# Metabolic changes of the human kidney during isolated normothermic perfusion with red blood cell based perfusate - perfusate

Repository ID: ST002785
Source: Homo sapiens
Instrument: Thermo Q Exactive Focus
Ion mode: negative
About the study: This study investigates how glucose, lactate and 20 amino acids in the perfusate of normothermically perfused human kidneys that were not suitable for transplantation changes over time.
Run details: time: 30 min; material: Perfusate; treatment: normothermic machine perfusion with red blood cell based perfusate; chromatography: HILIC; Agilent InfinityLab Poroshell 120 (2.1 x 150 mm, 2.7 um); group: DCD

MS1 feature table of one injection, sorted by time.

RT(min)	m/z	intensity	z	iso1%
7.76	224.073	1.4e5	-	-
7.78	135.045	4.6e4	-	-
7.79	374.148	9.5e4	-	-
7.79	105.017	4.3e4	-	-
7.79	125.900	3.2e4	-	-
7.80	71.014	2.5e5	-	-
7.81	186.045	7.9e4	-	-
7.82	360.122	7.7e4	-	-
7.82	261.059	7.7e4	-	-
7.82	249.095	2.9e5	1	8
7.82	321.080	1.4e5	-	-
7.82	448.131	3.6e4	-	-
7.83	149.045	1.6e5	-	-
7.84	223.080	3.3e4	-	-
7.85	131.035	1.8e5	-	-
7.87	264.072	2.1e5	-	-
7.90	366.163	6.8e4	-	-
7.92	371.125	4.0e4	-	-
7.92	185.093	7.6e4	-	-
7.92	124.066	6.4e4	-	-
7.92	205.052	6.3e4	-	-
7.92	125.024	5.4e4	-	-
7.93	162.049	7.4e4	-	-
7.93	85.029	7.2e4	-	-
7.93	119.069	3.9e4	-	-
7.95	158.910	3.3e4	-	-
7.99	241.082	8.9e4	-	-
7.99	125.900	4.3e4	-	-
8.00	344.134	6.4e4	-	-
8.01	114.028	3.5e4	-	-
8.01	71.014	2.4e5	-	-
8.02	125.900	4.3e4	-	-
8.02	142.051	2.3e5	-	-
8.02	161.935	3.2e4	-	-
8.03	159.939	1.0e5	-	-
8.04	160.935	2.3e5	-	-
8.04	267.091	3.9e4	-	-
8.04	165.005	1.9e5	-	-
8.04	230.016	1.3e5	-	-
8.05	168.018	6.9e4	-	-
8.05	125.900	5.4e4	-	-
8.07	166.013	8.7e4	-	-
8.07	251.998	4.5e4	-	-
8.07	347.083	4.4e4	-	-
8.07	249.024	3.8e4	-	-
8.08	229.144	1.5e5	1	15
8.08	335.049	1.5e5	-	-
8.08	266.946	5.0e4	-	-
8.08	119.000	3.9e4	-	-
8.08	182.032	1.8e5	-	-
8.10	147.066	1.8e5	-	-
8.10	349.099	1.4e5	1	15
8.10	125.900	6.1e4	-	-
8.10	281.099	5.1e4	-	-
8.10	247.124	4.2e4	-	-
8.11	361.134	2.4e5	-	-
8.11	123.902	1.4e5	-	-
8.12	156.912	5.6e4	-	-
8.12	138.860	4.9e4	-	-
8.13	72.993	3.7e4	-	-
8.13	362.138	3.5e4	-	-
8.13	218.103	2.2e5	-	-
8.13	75.009	1.4e5	-	-
8.13	167.083	4.4e4	-	-
8.13	147.946	4.3e4	-	-
8.14	125.900	5.9e4	-	-
8.14	117.049	3.4e4	-	-
8.14	71.014	2.1e5	-	-
8.15	255.072	3.1e4	-	-
8.16	181.006	7.6e4	-	-
8.16	335.074	4.6e4	-	-
8.17	263.074	1.7e5	-	-
8.17	152.995	1.2e5	-	-
8.17	323.095	1.1e5	1	18
8.17	203.053	1.7e5	-	-
8.18	207.068	1.2e5	-	-
8.18	346.150	9.0e4	-	-
8.18	257.087	3.5e4	-	-
8.18	376.164	1.3e5	-	-
8.19	164.064	3.3e4	-	-
8.20	468.157	5.6e4	-	-
8.20	125.900	4.8e4	-	-
8.20	118.927	4.0e4	-	-
8.20	181.136	8.1e4	-	-
8.20	206.072	3.4e4	-	-
8.20	184.079	3.1e4	-	-
8.21	171.041	1.0e5	-	-
8.22	160.061	7.0e4	-	-
8.22	129.019	5.1e4	-	-
8.23	96.970	2.5e5	-	-
8.23	135.894	1.6e5	-	-
8.23	186.045	1.5e5	-	-
8.23	112.051	8.8e4	-	-
8.23	98.967	6.9e4	-	-
8.23	132.900	6.6e4	-	-
8.23	239.030	4.5e4	-	-
8.23	119.070	3.5e4	-	-
8.23	811.817	3.2e4	-	-
8.23	363.150	2.2e5	-	-
8.25	328.124	2.1e5	1	14
8.25	116.035	7.8e4	-	-
8.26	71.014	1.7e5	-	-
8.26	292.115	4.3e4	-	-
8.26	326.109	4.3e4	-	-
8.26	364.154	3.4e4	-	-
8.26	287.077	3.3e4	-	-
8.27	249.061	4.5e4	-	-
8.27	229.119	1.7e5	-	-
8.27	259.118	5.7e4	-	-
8.29	185.993	6.1e4	-	-
8.29	119.000	3.6e4	-	-
8.29	213.012	7.8e4	-	-
8.30	210.038	1.7e5	-	-
8.30	129.032	4.6e4	-	-
8.30	125.900	4.1e4	-	-
8.30	150.017	3.8e4	-	-
8.31	299.007	9.8e4	-	-
8.31	243.096	6.9e4	-	-
8.31	96.986	6.4e4	-	-
8.31	332.096	5.6e4	-	-
8.31	227.960	3.0e5	-	-
8.31	279.060	6.4e4	-	-
8.31	228.960	3.5e4	-	-
8.32	415.121	1.2e5	1	19
8.32	315.142	5.4e4	-	-
8.32	375.168	3.7e4	-	-
8.33	135.894	2.7e5	-	-
8.33	98.967	1.8e5	-	-
8.33	187.041	1.6e5	-	-
8.33	132.900	1.5e5	-	-
8.33	278.092	1.2e5	-	-
8.33	112.051	7.7e4	-	-
8.33	181.138	7.0e4	-	-
8.33	116.972	6.1e4	-	-
8.33	119.069	4.0e4	-	-
8.34	399.127	4.5e4	-	-
8.34	181.007	6.3e4	-	-
8.34	227.129	5.9e4	-	-
8.34	375.058	5.3e4	-	-
8.34	125.900	4.8e4	-	-
8.36	312.166	7.2e4	-	-
8.37	306.993	7.4e4	-	-
8.37	119.070	3.7e4	-	-
8.39	215.129	7.3e4	-	-
8.39	310.150	7.0e4	-	-
8.39	180.956	4.3e4	-	-
8.39	432.136	4.3e4	-	-
8.39	147.045	3.6e4	-	-
8.40	127.076	1.3e5	-	-
8.40	368.138	7.1e4	-	-
8.40	353.144	3.5e4	-	-
8.40	561.201	3.2e4	-	-
8.40	71.014	1.2e5	-	-
8.41	187.051	3.2e4	-	-
8.42	141.067	1.9e5	1	12
8.42	267.059	5.7e4	-	-
8.42	125.900	4.7e4	-	-
8.42	119.000	3.8e4	-	-
8.42	476.143	3.7e4	-	-
8.43	365.120	1.5e5	-	-
8.43	472.142	4.4e4	-	-
8.45	71.014	1.0e5	-	-
8.45	181.135	5.0e4	-	-
8.46	285.082	4.1e4	-	-
8.47	144.066	4.0e4	-	-
8.49	838.837	1.1e5	-	-
8.49	397.132	3.1e4	-	-
8.50	284.049	1.2e5	-	-
8.53	71.014	6.0e4	-	-
8.53	125.900	4.3e4	-	-
8.57	191.031	4.4e4	-	-
8.58	490.176	2.1e5	1	29
8.59	348.040	4.0e4	-	-
8.60	96.986	6.4e4	-	-
8.60	173.045	5.4e4	-	-
8.60	115.921	4.0e4	-	-
8.60	119.001	3.2e4	-	-
8.61	125.900	5.2e4	-	-
8.61	305.100	4.2e4	-	-
8.61	212.090	6.2e4	-	-
8.64	226.075	5.4e4	-	-
8.64	417.173	3.6e4	-	-
8.64	346.992	3.2e4	-	-
8.65	187.072	1.7e5	1	9
8.66	171.077	6.8e4	-	-
8.66	250.068	3.2e4	-	-
8.68	287.082	8.7e4	-	-
8.69	183.088	4.5e4	-	-
8.70	140.986	9.4e4	-	-
8.71	284.982	5.6e4	-	-
8.72	270.034	6.0e4	-	-
8.72	114.056	3.7e4	-	-
8.74	186.017	3.1e4	-	-
8.75	125.900	4.8e4	-	-
8.78	287.081	9.2e4	-	-
8.80	125.900	4.4e4	-	-
8.81	272.150	4.4e4	-	-
8.85	245.139	4.0e4	-	-
8.85	140.986	8.8e4	-	-
8.86	119.070	3.4e4	-	-
8.86	364.055	3.1e4	-	-
8.87	201.113	1.1e5	-	-
8.87	119.000	3.7e4	-	-
8.89	266.579	6.6e4	-	-
8.90	137.035	8.7e4	-	-
8.92	534.166	5.8e4	1	27
8.92	123.027	3.6e4	-	-
8.92	196.058	3.6e4	-	-
8.94	308.098	1.2e5	-	-
8.96	129.038	1.4e5	1	12
8.97	362.016	3.4e4	-	-
8.98	227.960	7.6e4	-	-
8.98	191.031	3.9e4	-	-
8.99	125.900	4.3e4	-	-
9.00	140.986	9.8e4	-	-
9.00	306.130	4.3e4	-	-
9.00	310.114	1.7e5	-	-
9.02	213.012	3.7e4	-	-
9.07	339.093	1.8e5	-	-
9.08	154.965	1.8e5	-	-
9.08	176.983	7.2e4	-	-
9.08	155.874	4.9e4	-	-
9.09	431.140	6.4e4	-	-
9.11	214.021	4.5e4	-	-
9.13	434.115	5.9e4	-	-
9.13	125.900	3.2e4	-	-
9.15	243.135	6.3e4	-	-
9.15	119.000	3.8e4	-	-
9.17	119.069	3.8e4	-	-
9.22	125.900	3.8e4	-	-
9.22	114.020	3.6e4	-	-
9.23	403.092	3.2e4	-	-
9.26	402.089	2.2e5	-	-
9.26	399.114	1.0e5	1	18
9.26	375.069	8.5e4	1	15
9.27	306.086	6.9e4	-	-
9.28	292.115	8.6e4	-	-
9.30	140.986	9.9e4	-	-
9.30	141.067	4.5e4	-	-
9.30	209.041	3.4e4	-	-
9.31	155.046	5.5e4	-	-
9.32	236.052	5.8e4	-	-
9.32	96.986	5.1e4	-	-
9.32	464.108	3.2e4	-	-
9.33	173.056	1.0e5	-	-
9.35	118.999	3.8e4	-	-
9.38	248.053	3.9e4	-	-
9.39	270.034	5.1e4	-	-
9.41	328.124	3.1e4	-	-
9.42	173.082	2.7e5	-	-
9.43	199.097	4.0e4	-	-
9.47	265.044	3.7e4	-	-
9.47	117.075	8.7e4	-	-
9.47	262.069	6.0e4	-	-
9.47	198.074	5.1e4	-	-
9.47	467.152	4.4e4	-	-
9.48	202.048	3.4e4	-	-
9.49	218.103	3.6e4	-	-
9.54	411.093	7.3e4	-	-
9.54	206.010	4.5e4	-	-
9.55	332.084	2.3e5	-	-
9.56	310.008	3.7e4	-	-
9.57	229.119	2.3e5	-	-
9.57	118.999	3.5e4	-	-
9.57	283.078	3.1e4	-	-
9.58	162.982	6.5e4	-	-
9.61	187.097	3.0e5	1	10
9.63	91.003	5.0e4	-	-
9.67	534.166	3.8e4	-	-
9.68	196.059	6.3e4	-	-
9.69	105.019	2.5e5	-	-
9.70	119.001	3.5e4	-	-
9.72	171.077	4.2e4	-	-
9.73	135.030	1.0e5	-	-
9.74	129.019	6.9e4	-	-
9.75	220.971	9.8e4	-	-
9.75	98.967	8.9e4	-	-
9.75	208.934	4.4e4	-	-
9.75	119.947	4.3e4	-	-
9.75	222.968	3.9e4	-	-
9.75	130.957	3.8e4	-	-
9.76	157.976	4.8e4	-	-
9.78	346.992	2.3e5	-	-
9.78	332.047	3.2e4	-	-
9.78	142.975	3.2e4	-	-
9.78	135.030	1.4e5	-	-
9.81	224.096	6.4e4	-	-
9.81	101.981	4.5e4	-	-
9.82	213.012	5.9e4	-	-
9.83	158.989	3.7e4	-	-
9.83	141.061	3.5e4	-	-
9.84	119.070	4.6e4	-	-
9.84	144.975	3.3e4	-	-
9.86	116.035	7.0e4	-	-
9.87	231.023	3.0e5	1	8
9.87	428.102	1.5e5	-	-
9.87	147.049	1.2e5	-	-
9.88	119.001	3.5e4	-	-
9.89	173.957	4.0e4	-	-
9.89	223.020	1.5e5	-	-
9.93	189.997	6.4e4	-	-
9.93	154.947	5.2e4	-	-
9.94	368.081	1.8e5	-	-
9.94	232.979	7.5e4	-	-
9.94	120.012	4.9e4	-	-
9.94	143.991	4.4e4	-	-
9.94	201.025	8.8e4	1	14
9.94	181.009	8.1e4	-	-
9.97	143.021	1.1e5	-	-
9.98	102.056	7.3e4	-	-
9.99	140.973	3.1e4	-	-
10.01	450.085	5.2e4	-	-
10.01	119.001	4.3e4	-	-
10.02	149.045	7.8e4	-	-
10.03	187.072	1.3e5	-	-
10.03	222.134	8.7e4	-	-
10.03	217.003	1.4e5	1	9
10.05	119.069	4.5e4	-	-
10.07	155.046	6.6e4	-	-
10.07	236.971	1.4e5	-	-
10.07	145.098	1.2e5	-	-
10.07	119.000	4.7e4	-	-
10.08	135.030	2.9e5	-	-
10.08	235.973	2.5e5	-	-
10.08	160.061	7.6e4	-	-
10.09	173.056	1.3e5	1	9
10.13	216.036	3.6e4	-	-
10.14	326.109	5.3e4	-	-
10.15	144.030	5.9e4	-	-
10.16	217.030	1.8e5	-	-
10.16	225.061	5.6e4	-	-
10.16	140.986	5.0e4	-	-
10.17	243.055	5.8e4	-	-
10.17	241.082	4.7e4	-	-
10.18	283.029	3.6e4	-	-
10.19	240.080	2.0e5	-	-
10.19	124.025	3.2e4	-	-
10.20	171.066	1.7e5	-	-
10.20	278.981	6.3e4	-	-
10.21	122.032	3.2e4	-	-
10.21	119.001	4.7e4	-	-
10.24	127.076	3.1e4	-	-
10.25	123.989	6.6e4	-	-
10.25	122.032	3.4e4	-	-
10.28	122.032	3.3e4	-	-
10.30	125.900	3.1e4	-	-
10.32	154.965	1.8e5	-	-
10.35	370.060	8.6e4	-	-
10.35	308.060	5.5e4	-	-
10.35	122.033	4.2e4	-	-
10.35	392.042	3.4e4	-	-
10.37	199.097	3.2e4	-	-
10.39	173.082	2.8e5	-	-
10.39	187.965	7.3e4	-	-
10.40	130.051	1.0e5	-	-
10.40	157.970	3.4e4	-	-
10.40	115.921	2.4e5	-	-
10.40	170.043	1.6e5	-	-
10.41	166.022	2.7e5	-	-
10.41	158.046	1.4e5	-	-
10.41	375.126	7.7e4	-	-
10.41	298.114	7.1e4	-	-
10.41	304.078	6.5e4	-	-
10.41	201.113	4.4e4	-	-
10.41	160.081	3.4e4	-	-
10.41	172.061	3.3e4	-	-
10.42	364.019	4.6e4	-	-
10.44	203.028	1.8e5	-	-
10.44	184.028	5.8e4	-	-
10.46	177.077	3.4e4	-	-
10.46	132.923	5.6e4	-	-
10.46	308.098	3.9e4	-	-
10.47	151.026	1.9e5	1	6
10.47	200.054	5.3e4	-	-
10.47	244.055	3.8e4	-	-
10.48	158.046	1.3e5	-	-
10.48	292.016	4.3e4	-	-
10.49	96.986	4.3e4	-	-
10.49	119.069	4.5e4	-	-
10.51	304.052	6.8e4	-	-
10.52	122.033	4.6e4	-	-
10.52	224.023	3.1e4	-	-
10.54	301.061	4.3e4	-	-
10.55	173.072	4.7e4	-	-
10.55	143.915	4.4e4	-	-
10.56	119.000	4.7e4	-	-
10.57	173.093	3.9e4	-	-
10.58	212.066	5.1e4	-	-
10.59	272.063	5.8e4	-	-
10.59	215.039	7.0e4	-	-
10.59	152.044	4.4e4	-	-
10.59	100.985	4.3e4	-	-
10.61	130.062	3.0e5	1	5
10.61	196.902	3.6e4	-	-
10.61	195.906	1.3e5	-	-
10.61	182.068	3.4e4	-	-
10.62	417.148	5.2e4	-	-
10.62	119.001	4.1e4	-	-
10.63	98.972	7.5e4	-	-
10.63	142.996	6.1e4	-	-
